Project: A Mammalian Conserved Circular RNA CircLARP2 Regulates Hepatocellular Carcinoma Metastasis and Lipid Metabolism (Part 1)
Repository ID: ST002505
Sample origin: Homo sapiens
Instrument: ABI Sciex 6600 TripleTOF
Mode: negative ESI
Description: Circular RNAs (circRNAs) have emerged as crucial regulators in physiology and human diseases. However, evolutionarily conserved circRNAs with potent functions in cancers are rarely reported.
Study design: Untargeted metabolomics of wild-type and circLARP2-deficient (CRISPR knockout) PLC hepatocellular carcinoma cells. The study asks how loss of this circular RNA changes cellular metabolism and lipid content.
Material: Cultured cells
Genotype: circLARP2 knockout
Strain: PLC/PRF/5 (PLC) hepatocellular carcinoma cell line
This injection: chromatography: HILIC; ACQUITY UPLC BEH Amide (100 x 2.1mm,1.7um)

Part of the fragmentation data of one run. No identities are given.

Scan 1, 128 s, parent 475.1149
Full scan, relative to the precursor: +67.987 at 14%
397.0432|666
397.0208|999
391.0352|333
390.9991|333
365.3177|666
351.2512|333
287.1195|333
281.2404|333
281.0566|333
268.0197|333
192.0485|999
174.0562|666
169.0997|666
142.9684|333
119.9445|666
114.0389|333
78.9563|333
74.0072|666

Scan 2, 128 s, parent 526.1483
329.2438|164
287.1457|164
193.0507|164
192.0465|999
74.0060|164

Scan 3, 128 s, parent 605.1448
506.3452|333
506.3262|999
506.3073|666
464.0936|666
287.1409|333
281.2404|333
249.0669|666
192.0465|999
171.0972|333

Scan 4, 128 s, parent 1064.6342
1064.6368|999
605.1383|250
506.3199|500
333.0948|749
289.0919|500
193.0565|250
192.0524|250
192.0446|500

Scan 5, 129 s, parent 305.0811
277.0781|250
192.0408|250
185.0336|250
171.0514|500
141.0128|250
74.0060|999
71.9940|250
58.0301|250

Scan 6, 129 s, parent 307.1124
141.0145|500
135.0356|999
91.0513|500
61.9829|500
59.0093|500

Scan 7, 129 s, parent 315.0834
271.0464|999
255.2274|500
228.1017|500
223.0264|500
121.0288|999
91.0526|500
74.0205|500
61.9928|500
41.9942|500

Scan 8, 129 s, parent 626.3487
552.3150|999
327.2278|400
287.1364|200
192.0603|200
192.0505|400
174.0544|200
59.0115|400

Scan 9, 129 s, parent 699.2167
617.4437|200
552.2952|400
365.1299|200
365.1138|999
333.0924|400
289.0897|200
287.1292|599
281.2406|400
279.2247|200
255.2341|400
250.0504|400
192.0447|799
171.0569|200
169.0888|200
158.0279|400

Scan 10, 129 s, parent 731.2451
713.4770|95
699.4977|95
375.0312|143
366.1186|95
365.1111|999
291.1000|95
288.1396|95
287.1435|865
282.2618|95
281.2382|48
255.2386|95
254.2182|48
250.0548|143
192.0486|95
169.0980|95
158.0332|95
149.0500|48
114.0360|48

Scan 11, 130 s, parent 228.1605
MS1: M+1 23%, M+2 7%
211.1400|666
167.1467|666
148.0259|999
148.0156|666
146.0256|333
122.0605|333
79.9521|333
69.0104|999
61.9895|666
59.0169|666

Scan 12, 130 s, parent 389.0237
250.1037|333
148.0259|999
121.0288|333
116.9093|333
111.0547|333
79.9584|333
59.0233|333
59.0125|333

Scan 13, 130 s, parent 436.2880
409.2736|999
409.2338|250
393.0832|250
377.2249|250
376.0414|250
376.0224|250
281.0427|250
239.2423|250
196.0336|750
193.0469|250
192.0466|250
174.0507|500
152.9991|500
110.9881|500
78.9576|250
61.9851|250

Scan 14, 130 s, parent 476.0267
436.2928|666
355.0777|333
289.0993|666
288.1587|333
287.1506|333
283.2731|333
283.2613|666
255.2229|333
255.1129|333
250.0015|333
196.0317|333
192.0486|999
174.0489|333
169.0961|666
119.9415|999
114.0360|666
74.0060|333
61.9862|666

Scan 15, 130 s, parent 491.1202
419.2546|333
418.0586|333
375.0339|666
310.9889|333
290.0078|333
288.1420|333
287.1292|333
192.0505|999
192.0427|999
171.0587|333
169.0980|333
119.9446|333
74.0072|333

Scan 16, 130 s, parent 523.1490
450.0800|333
429.2016|333
355.0565|333
327.2303|333
311.0831|333
287.1364|999
255.1106|666
194.0438|333
192.0505|666
191.0121|333
168.0653|333

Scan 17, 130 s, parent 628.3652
554.3279|999
523.2966|500
371.0337|500
329.2415|999
287.1316|500
174.0507|500

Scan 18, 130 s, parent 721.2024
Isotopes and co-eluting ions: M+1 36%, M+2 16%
721.1920|999
667.0495|49
580.1552|170
514.1153|148
514.0962|275
470.1159|49
389.0652|115
388.1040|49
387.0970|381
365.1165|157
355.0750|173
333.0821|49
289.1040|270
287.1506|142
192.0447|644
171.0606|49
114.0420|32
74.0060|32

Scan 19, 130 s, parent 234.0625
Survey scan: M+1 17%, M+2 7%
191.0431|666
176.0249|333
164.0456|333
149.0276|333
149.0173|333
149.0002|333
148.0378|333
147.0291|333
146.0324|666
137.0136|333
121.0504|333
119.0367|999
106.0409|666
94.0385|333
92.0232|999
90.0071|333
66.0362|333
66.0099|666

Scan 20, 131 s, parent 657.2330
657.2255|65
516.1976|98
374.2967|33
323.1305|33
289.1063|65
267.1715|33
267.1532|33
193.0526|65
192.0524|999
174.0599|33
171.9861|33
171.0605|98
158.0632|33
74.0072|98
61.9906|65

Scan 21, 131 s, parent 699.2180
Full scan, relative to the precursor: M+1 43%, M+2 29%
366.1185|48
365.1136|474
333.0871|48
333.0794|48
289.1111|95
288.1371|71
287.1386|999
281.2475|141
280.2516|48
279.2293|48
255.2272|95
254.2113|48
253.2198|95
250.0569|71
192.0524|834
158.0226|71
156.0311|48
74.0060|48

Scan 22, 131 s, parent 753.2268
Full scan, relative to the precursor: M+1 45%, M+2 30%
753.2295|999
703.5093|50
699.5197|34
699.5049|67
699.4640|50
679.1998|34
671.4586|67
546.1174|153
387.0941|277
365.1136|167
355.0643|50
303.2372|34
287.1386|250
281.2499|34
250.0525|34
192.0465|50
169.0906|34
158.0278|34

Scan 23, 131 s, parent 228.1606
228.1568|182
211.1317|454
210.1549|182
167.1412|623
148.0395|182
148.0292|999
98.0051|272
96.9618|182
79.9558|272
77.0366|91
76.9528|363
75.9429|91
74.0096|506
71.9892|91
69.0115|454
61.9873|720
59.0136|454
41.9969|454

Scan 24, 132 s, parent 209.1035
88.0384|999

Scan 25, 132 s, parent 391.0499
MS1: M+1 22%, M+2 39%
347.0844|33
290.0724|33
271.0834|17
250.0170|17
250.0036|33
192.0485|999
171.0605|94
158.0597|33
128.0516|17
113.0223|17
109.0719|17
87.0038|17
74.0084|517
71.9904|33
59.0136|17

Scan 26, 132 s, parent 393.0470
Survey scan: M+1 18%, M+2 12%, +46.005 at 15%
391.2771|67
391.0909|33
349.3105|33
290.0676|67
289.1087|33
289.0848|33
255.2250|67
194.0477|133
193.0487|33
192.0466|999
171.0678|33
171.0605|167
158.0561|33
76.0029|67
74.0108|249
59.0168|100

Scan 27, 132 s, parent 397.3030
193.0448|333
192.0466|999
143.1180|333
130.0869|333
74.0241|999
61.9939|333
61.9862|999

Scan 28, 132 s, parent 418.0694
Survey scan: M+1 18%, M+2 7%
418.0728|14
289.1015|53
277.0289|35
256.1125|14
255.1150|14
193.0546|28
192.0485|999
171.0587|115
158.0579|21
74.0060|337
71.9904|14
61.9895|209

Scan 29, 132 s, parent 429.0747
289.1015|80
288.1467|80
277.0172|80
256.1192|40
255.1173|80
193.0448|40
192.0466|999
174.0525|40
171.0587|80
158.0544|40
74.0060|160
61.9873|618
59.0136|80

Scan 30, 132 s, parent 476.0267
435.2865|153
418.0757|305
418.0556|153
375.0256|153
355.0669|153
289.0968|153
288.1443|305
288.1180|153
287.1481|153
283.2659|153
277.0196|153
255.1038|153
192.0466|999
170.0934|153
149.0585|305
119.9445|153
74.0048|153
61.9906|458

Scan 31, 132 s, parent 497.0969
417.2056|277
415.0930|415
333.0871|139
289.0968|139
287.1291|277
192.0485|999
171.9769|139
171.0568|139
119.9491|139
74.0072|139

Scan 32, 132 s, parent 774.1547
700.5198|208
689.5474|278
689.4773|139
689.1711|999
548.1256|672
546.4196|69
418.0556|139
355.0590|69
333.0846|69
329.2439|208
327.2201|69
289.0992|347
281.2476|69
255.2250|139
254.2248|139
253.2176|139
227.2048|69
192.0504|719

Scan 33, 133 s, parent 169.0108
123.0639|500
122.0543|500
121.0535|999
109.0485|500
108.0413|999
107.0431|500

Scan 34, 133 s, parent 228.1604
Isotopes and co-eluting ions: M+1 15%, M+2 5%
211.1317|243
210.1488|121
167.1394|243
148.0258|364
146.0256|121
117.0354|243
79.9559|121
76.9503|243
74.0060|999
71.9939|606
69.0080|243
69.0022|121
61.9917|121
61.9862|243
41.9996|243

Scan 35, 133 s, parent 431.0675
283.2399|62
255.1150|124
194.0398|124
193.0585|124
192.0466|999
174.0525|62
171.0623|62
171.0513|124
131.0648|62
74.0060|248
61.9906|62
59.0147|186

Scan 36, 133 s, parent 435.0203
403.2466|333
375.0175|666
311.0062|333
198.0790|333
193.0331|333
192.0524|999
192.0446|999
171.0660|666
152.9886|333
121.0272|333
118.9034|333
110.9851|666
110.9747|333
78.9564|666

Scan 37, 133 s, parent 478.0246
435.2806|599
347.0975|200
311.0780|200
288.1347|200
281.2452|999
253.2221|400
193.0663|200
193.0546|799
192.0446|599
171.0587|200
169.0942|200
119.9537|200
78.9576|200
61.9840|200

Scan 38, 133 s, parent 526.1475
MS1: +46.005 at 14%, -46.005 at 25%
329.2464|52
329.2311|52
283.9001|52
281.2617|52
281.2358|52
192.0485|999
169.0997|52
119.0337|52
74.0048|52
61.9884|52

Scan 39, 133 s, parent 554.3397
480.3096|666
329.2464|999
329.2311|333
327.2379|333
289.1015|666
255.2340|999
192.0446|999

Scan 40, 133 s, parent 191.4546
117.0354|82
99.9946|21
91.0553|41
74.0084|999
71.9916|311
42.0015|21

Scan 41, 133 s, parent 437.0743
405.2639|200
375.0202|200
353.0497|599
281.0520|200
255.1128|400
192.0446|200
174.0544|999
117.0324|400
110.9866|200
74.0097|799
71.9904|400
61.9873|400

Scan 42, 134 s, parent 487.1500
459.3293|139
451.2612|139
443.1344|139
441.1696|139
309.2098|139
253.1305|139
232.0125|139
192.0485|999
174.0525|278
171.0605|278
152.9956|139
74.0084|278
61.9851|139

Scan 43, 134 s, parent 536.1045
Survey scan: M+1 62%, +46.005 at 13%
420.0346|63
355.0776|95
311.0731|63
289.0992|127
278.9876|63
255.1039|63
193.0546|63
192.0524|999
180.0352|95
174.0544|158
174.0414|32
171.1065|32
171.0495|63
145.0357|32
119.9445|63
107.0475|32
74.0060|95
61.9884|32

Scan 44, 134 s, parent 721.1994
721.1993|999
677.2056|29
580.1415|121
514.1057|61
470.1188|48
389.0651|136
387.0942|346
365.1191|85
356.0765|29
355.0670|153
311.0880|38
289.1016|240
287.1387|246
255.1151|29
250.0526|29
193.0507|29
192.0505|314
171.0569|29

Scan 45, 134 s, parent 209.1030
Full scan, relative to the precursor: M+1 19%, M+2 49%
89.0260|500
61.9873|500
59.0125|999

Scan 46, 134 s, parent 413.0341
379.2991|500
377.0202|250
375.0175|250
335.3117|500
255.1218|250
232.0040|250
174.0618|999
174.0525|500
59.0115|250

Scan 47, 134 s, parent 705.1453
705.1503|60
690.1897|91
689.5512|60
689.5291|121
689.4627|60
689.1713|554
689.1307|121
564.0834|121
548.1224|435
333.0846|91
289.1040|203
255.2273|60
253.2132|91
192.0505|999
174.0507|30
171.0605|60
146.9695|30
74.0048|30

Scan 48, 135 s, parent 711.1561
705.5496|320
689.1934|320
689.1602|320
564.1002|320
535.9531|160
530.1395|480
389.0651|160
377.0338|480
375.0257|320
355.0644|999
333.0898|160
311.0731|160
289.1088|320
287.1268|160
281.0473|160
192.0485|320
174.0544|160
61.9906|160

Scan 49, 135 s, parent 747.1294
689.1496|333
673.5326|390
548.1162|132
436.2784|132
418.2628|132
391.0579|999
328.2353|647
327.2331|735
301.2100|132
289.0994|132
284.2437|132
283.2591|201
283.2426|264
282.2478|132
281.2478|201
255.2185|69
229.1961|69
192.0428|69

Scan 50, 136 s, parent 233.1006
214.9054|333
196.8984|666
160.0463|333
154.9485|999
154.9415|333
153.0652|666
151.0328|333
144.0441|333
140.0501|333
136.9348|333
125.0374|333
67.0276|333
61.9906|333
59.0137|333
41.9969|333

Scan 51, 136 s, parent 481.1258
424.0821|250
423.0670|500
338.2749|250
338.2542|250
287.1436|500
287.1365|500
284.2603|250
256.2364|999
255.2365|749
253.2156|500
192.0467|999
174.0490|500
152.9939|500
92.9313|250
92.9232|500
91.0594|250
74.0073|749
61.9862|250

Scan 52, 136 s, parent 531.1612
488.1017|400
487.0840|599
457.0618|400
311.0858|400
306.2521|400
287.1365|599
232.0170|400
224.0686|200
215.0331|200
194.0361|200
193.0509|200
192.0526|599
175.0551|200
174.0545|999
169.0944|200
119.9400|200
78.9589|200
61.9906|400

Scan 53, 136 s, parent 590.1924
558.0629|35
516.2907|35
508.3302|35
449.2758|35
376.1724|35
355.0673|35
333.0823|35
289.1185|104
289.1042|70
289.0875|35
287.1413|70
256.0880|70
201.0169|35
193.0470|35
192.0467|999
171.0588|35
116.9261|35
74.0061|70

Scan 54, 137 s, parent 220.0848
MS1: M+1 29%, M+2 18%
205.1314|999
149.0636|500
63.9608|500
61.9873|500

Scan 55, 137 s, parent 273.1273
193.0780|999
166.0620|333
144.0069|333
124.0556|666
124.0447|333
74.0338|666
74.0241|666
71.0516|333
61.9873|999
41.9987|333

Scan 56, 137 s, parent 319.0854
119.0459|58
116.9244|58
91.0539|58
61.9873|999
59.0114|175

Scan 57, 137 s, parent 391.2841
225.1065|84
195.1040|84
193.0428|84
192.0484|999
171.0568|334
74.0084|519
71.9939|167
61.9828|84
59.0125|167

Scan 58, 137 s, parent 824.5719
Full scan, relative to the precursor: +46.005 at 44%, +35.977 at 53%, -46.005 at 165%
824.5744|112
774.5418|198
772.5487|45
751.5565|89
751.5334|45
750.5399|999
742.5198|89
742.4930|22
742.4624|22
688.5255|22
528.3065|45
464.2963|22
327.2199|22
304.2436|22
303.2224|89
303.2077|22
283.2375|22
281.2451|22

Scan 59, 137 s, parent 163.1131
91.0539|333
61.9873|999

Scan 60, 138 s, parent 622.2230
365.1351|126
365.1136|188
291.0903|63
287.1410|999
287.1219|188
234.0609|126
192.0426|63
174.0599|63
169.0942|126
149.0533|63
114.0374|188
101.0201|126
92.9258|63

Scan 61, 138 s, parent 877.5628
877.5545|136
875.5244|68
874.5808|102
874.5309|102
817.5649|68
804.5794|136
804.5435|102
803.5833|999
802.5878|68
802.5440|68
801.5491|68
800.6265|68
800.5589|469
795.5217|68
327.2328|68
117.9294|68
112.0118|34
61.9862|68

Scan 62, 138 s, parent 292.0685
160.0622|98
135.0339|391
124.0525|999
109.0397|98
61.9873|98
59.0147|98

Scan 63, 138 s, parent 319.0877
194.9844|42
124.0572|42
124.0463|42
61.9862|999
59.0147|84

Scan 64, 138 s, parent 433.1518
389.2396|500
375.0147|500
275.1028|500
255.1105|500
192.0524|999
115.8996|500
74.0060|999
59.0158|999

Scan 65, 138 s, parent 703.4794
506.3137|250
375.2379|500
281.2499|999
253.2176|250
242.0737|250

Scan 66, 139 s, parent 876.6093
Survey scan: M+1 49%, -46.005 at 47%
876.5974|201
850.5961|151
816.5568|151
802.5759|999
801.5810|100
788.5618|100
777.5953|100
777.5444|100
776.5651|781
775.5396|100
774.5734|151
774.5460|201
774.5264|201
774.1041|100
329.2439|151
327.2251|100
116.9670|100
116.9275|100

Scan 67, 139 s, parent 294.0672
124.0526|999
96.9619|250
78.9589|250

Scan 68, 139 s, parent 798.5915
798.5809|120
750.5408|999
724.5054|80
716.5320|40
716.4906|40
700.5576|40
676.4822|40
464.3150|40
331.2563|40
329.2289|40
309.2718|40
305.2472|40
303.2521|40
303.2325|284
301.2124|40
281.2478|80
281.2313|40
227.1966|40

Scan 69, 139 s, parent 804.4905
802.5765|466
802.5049|243
752.5747|183
750.5369|122
744.5475|122
730.5657|999
730.5315|472
729.5519|122
728.5617|597
722.4985|183
331.2563|122
329.2493|122
327.2330|183
303.2301|183
283.2473|122
281.2478|245
61.9862|61
59.0136|122

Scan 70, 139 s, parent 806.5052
804.5721|999
804.5402|555
804.4605|446
803.5800|223
802.5884|446
802.5327|223
754.5844|223
754.5457|223
748.5327|223
732.5495|446
731.5687|223
730.5657|962
730.5163|444
729.5596|223
728.5466|446
722.5211|223
462.2977|223
255.2387|223

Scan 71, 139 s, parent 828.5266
806.4744|78
778.6111|78
778.5758|157
776.5815|117
774.5544|78
774.5309|78
768.5283|78
755.5496|78
754.5844|999
751.5343|78
750.5369|657
747.5258|157
746.5426|117
746.5196|195
746.4850|157
303.2325|196
281.2478|117
61.9873|78

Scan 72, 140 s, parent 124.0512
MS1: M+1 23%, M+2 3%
79.9572|333
61.9906|999

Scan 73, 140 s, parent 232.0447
189.0326|500
118.0272|500
61.9895|999

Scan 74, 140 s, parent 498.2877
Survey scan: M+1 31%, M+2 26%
498.2932|999
301.2124|24
192.0467|48
